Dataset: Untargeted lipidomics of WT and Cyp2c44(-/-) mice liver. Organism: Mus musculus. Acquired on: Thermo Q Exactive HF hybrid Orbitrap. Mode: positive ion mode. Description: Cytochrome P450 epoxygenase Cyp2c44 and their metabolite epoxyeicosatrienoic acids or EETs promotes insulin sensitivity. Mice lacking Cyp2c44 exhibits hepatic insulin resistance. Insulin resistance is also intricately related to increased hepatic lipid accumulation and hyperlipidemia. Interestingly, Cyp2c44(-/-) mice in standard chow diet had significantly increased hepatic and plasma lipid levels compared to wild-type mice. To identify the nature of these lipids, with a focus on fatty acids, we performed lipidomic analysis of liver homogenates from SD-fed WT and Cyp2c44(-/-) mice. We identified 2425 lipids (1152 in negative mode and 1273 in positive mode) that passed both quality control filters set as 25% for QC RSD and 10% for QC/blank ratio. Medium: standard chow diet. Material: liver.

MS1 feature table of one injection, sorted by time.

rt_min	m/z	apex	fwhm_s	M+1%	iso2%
5.44	544.336	7.4e6	5	27	-
5.44	285.221	4.3e6	8	22	-
5.44	638.403	3.0e6	8	34	-
5.44	560.311	2.6e6	6	27	-
5.44	676.419	2.2e6	11	39	30
5.44	1059.663	2.0e6	5	48	-
5.44	1115.724	1.8e6	4	80	-
5.44	522.133	1.4e6	5	-	-
5.44	576.377	1.3e6	4	-	-
5.44	510.356	1.2e6	5	-	-
5.44	991.600	1.2e6	6	55	-
5.44	454.387	1.1e6	5	-	-
5.44	1017.688	1.0e6	6	58	-
5.46	924.473	1.8e6	19	45	-
5.46	530.323	1.8e6	5	-	-
5.46	360.362	1.6e6	4	-	-
5.48	372.311	9.6e5	28	-	-
5.50	626.367	8.0e6	6	34	7
5.50	324.290	4.9e6	4	22	-
5.50	576.330	2.3e6	6	31	-
5.50	624.387	2.2e6	6	32	-
5.50	424.363	1.9e6	4	-	-
5.50	505.447	1.2e6	5	-	-
5.50	422.290	1.1e6	4	-	-
5.50	640.383	9.7e5	6	-	-
5.50	363.326	9.1e5	5	-	-
5.51	694.430	3.6e6	6	38	-
5.51	362.217	2.4e6	59	-	-
5.51	652.419	2.3e6	8	33	-
5.51	327.290	1.2e6	5	-	-
5.53	440.373	5.9e6	4	28	-
5.53	632.393	3.1e6	5	37	-
5.53	352.320	1.5e6	5	-	-
5.53	566.345	1.4e6	7	-	-
5.53	758.462	9.8e5	5	-	-
5.53	325.310	9.5e5	8	-	-
5.53	770.462	9.2e5	7	-	-
5.55	380.337	2.1e6	4	-	-
5.55	730.429	1.4e6	7	36	-
5.55	486.345	9.9e5	5	-	-
5.55	598.387	9.2e5	4	-	-
5.56	959.610	9.5e6	5	52	18
5.56	620.393	7.7e6	7	37	-
5.56	552.329	2.7e6	8	33	-
5.56	339.289	1.6e6	8	-	-
5.56	409.331	1.2e6	7	-	-
5.58	502.289	1.9e6	7	25	-
5.58	506.323	1.5e6	4	-	-
5.58	486.378	1.1e6	21	26	-
5.58	395.352	9.8e5	9	-	-
5.60	540.366	7.2e6	5	29	-
5.60	394.368	5.6e6	5	25	-
5.60	336.311	1.8e6	4	-	-
5.61	480.341	8.6e6	6	27	-
5.61	622.373	8.0e6	9	34	-
5.61	424.244	3.2e6	6	46	-
5.61	306.300	1.0e6	27	-	-
5.63	608.393	7.3e6	5	34	-
5.63	411.347	5.0e6	6	26	-
5.63	847.484	3.7e6	7	52	20
5.63	428.373	2.8e6	7	29	-
5.63	436.342	2.4e6	4	-	-
5.63	652.383	2.4e6	5	34	-
5.63	610.373	2.0e6	4	-	-
5.63	433.330	1.2e6	7	-	-
5.63	453.394	1.1e6	6	-	-
5.63	542.441	1.1e6	34	-	-
5.63	320.207	9.7e5	61	-	-
5.63	316.285	9.2e5	6	-	-
5.65	624.388	3.9e6	5	33	-
5.65	323.295	1.6e6	8	-	-
5.65	587.352	1.4e6	4	-	-
5.65	422.290	1.1e6	6	-	-
5.65	609.335	9.1e5	3	-	-
5.67	666.399	5.2e6	6	36	-
5.67	734.462	1.9e6	6	41	-
5.68	622.409	8.3e6	5	35	-
5.68	636.387	2.9e6	9	31	-
5.68	638.404	2.3e6	5	-	-
5.68	466.389	1.2e6	6	-	-
5.68	570.455	1.1e6	7	38	-
5.70	637.306	3.2e6	4	-	-
5.70	578.346	2.4e6	8	29	-
5.70	638.440	1.5e6	4	-	-
5.74	668.391	9.7e6	4	38	16
5.74	532.337	8.9e6	4	30	-
5.74	660.424	4.7e6	5	41	-
5.74	688.418	3.8e6	4	-	-
5.74	420.332	3.3e6	5	26	-
5.74	644.391	2.6e6	4	-	-
5.74	666.436	2.2e6	5	41	-
5.74	616.361	2.1e6	10	34	-
5.74	642.376	1.9e6	4	-	-
5.74	544.337	1.9e6	6	-	-
5.74	744.445	1.7e6	5	-	-
5.74	526.431	1.3e6	8	37	-
5.74	722.462	1.3e6	7	47	-
5.74	648.389	1.3e6	10	-	-
5.74	704.452	1.3e6	9	44	-
5.74	548.310	1.1e6	10	-	-
5.74	688.382	1.1e6	4	-	-
5.75	658.410	5.0e6	6	41	-
5.75	680.391	4.7e6	4	-	-
5.75	518.321	4.3e6	4	-	-
5.75	356.353	3.7e6	5	-	-
5.75	580.326	2.8e6	8	31	-
5.75	566.346	2.4e6	5	28	-
5.75	508.447	2.3e6	4	-	-
5.75	704.488	2.1e6	5	49	-
5.75	570.353	1.8e6	3	-	-
5.75	662.403	1.7e6	7	31	-
5.75	468.405	1.6e6	6	-	-
5.75	892.533	1.4e6	4	-	-
5.75	956.511	1.3e6	4	-	-
5.75	469.293	1.1e6	3	-	-
5.75	634.409	1.1e6	6	39	-
5.75	522.319	9.5e5	5	-	-
5.75	353.157	9.3e5	4	-	-
5.77	574.404	5.9e6	4	35	-
5.77	636.406	4.9e6	5	40	-
5.77	506.324	3.4e6	5	30	-
5.77	648.422	2.0e6	9	42	-
5.77	311.258	1.6e6	14	-	-
5.77	676.419	1.5e6	5	-	-
5.77	437.362	1.4e6	13	-	-
5.77	476.395	1.3e6	5	-	-
5.77	732.446	1.3e6	5	-	-
5.77	582.341	1.3e6	5	-	-
5.78	654.435	2.0e6	4	-	-
5.78	328.285	1.5e6	8	-	-
5.78	692.415	1.2e6	7	43	-
5.78	315.253	1.1e6	5	-	-
5.80	438.298	7.1e6	5	25	-
5.80	420.383	2.8e6	4	-	-
5.80	468.308	2.3e6	8	26	-
5.82	482.421	2.1e6	7	35	-
5.82	412.378	9.6e5	15	-	-
5.83	583.324	9.6e6	5	31	8
5.83	618.362	8.9e6	5	32	-
5.83	341.305	1.5e6	6	-	-
5.83	716.450	1.2e6	9	43	-
5.83	438.379	1.1e6	9	-	-
5.83	563.266	1.1e6	4	-	-
5.85	604.362	4.1e6	5	35	-
5.85	738.493	2.2e6	4	-	-
5.85	814.525	2.0e6	5	46	-
5.87	636.427	7.2e6	6	38	-
5.87	442.389	3.3e6	8	29	-
5.87	356.352	2.6e6	6	-	-
5.87	339.326	2.5e6	5	-	-
5.87	664.419	1.5e6	6	34	-
5.87	409.368	1.3e6	10	-	-
5.87	397.295	1.2e6	7	-	-
5.89	346.278	7.5e6	5	22	-
5.89	312.363	6.4e6	5	22	-
5.89	313.274	2.4e6	11	17	-
5.89	452.421	1.8e6	5	-	-
5.89	330.300	1.6e6	16	-	-
5.89	616.361	1.6e6	5	-	-
5.89	425.363	1.5e6	7	-	-
5.89	376.233	1.4e6	59	-	-
5.89	530.441	1.3e6	16	32	-
5.89	348.202	1.3e6	58	-	-
5.90	748.478	8.8e6	8	44	14
5.90	770.460	5.8e6	4	46	-
5.90	682.406	4.8e6	4	-	-
5.90	439.378	4.4e6	7	24	-
5.90	476.316	4.2e6	4	31	-
5.90	461.360	3.3e6	5	30	-
5.90	251.047	2.8e6	12	-	-
5.90	610.336	2.7e6	9	34	-
5.90	334.186	2.5e6	59	18	-
5.90	440.314	2.4e6	5	28	-
5.90	512.430	2.4e6	17	29	-
5.90	300.254	2.3e6	4	-	-
5.90	486.415	1.8e6	18	34	-
5.90	336.202	1.6e6	52	-	-
5.90	556.398	1.5e6	4	-	-
5.90	694.465	1.5e6	7	37	-
5.90	491.371	1.5e6	5	-	-
5.90	492.403	1.2e6	4	-	-
5.90	368.352	1.2e6	8	-	-
5.91	716.399	3.2e6	9	38	-
5.91	536.371	3.1e6	6	33	-
5.91	699.372	2.4e6	7	44	-
5.91	608.393	1.9e6	7	37	-
5.93	408.293	8.2e6	5	30	-
5.93	358.368	7.1e6	5	23	-
5.93	934.531	3.5e6	38	52	-
5.93	318.191	2.5e6	60	-	-
5.93	464.313	1.5e6	7	-	-
5.93	630.377	1.4e6	7	33	-
5.93	692.450	1.3e6	9	49	-
5.95	393.373	4.9e6	4	29	-
5.95	285.221	4.5e6	5	21	-
5.95	411.383	2.9e6	4	-	-
5.95	378.212	2.8e6	59	-	-
5.95	552.366	1.2e6	4	-	-
5.95	322.186	9.5e5	58	-	-
5.97	686.440	1.7e6	5	-	-
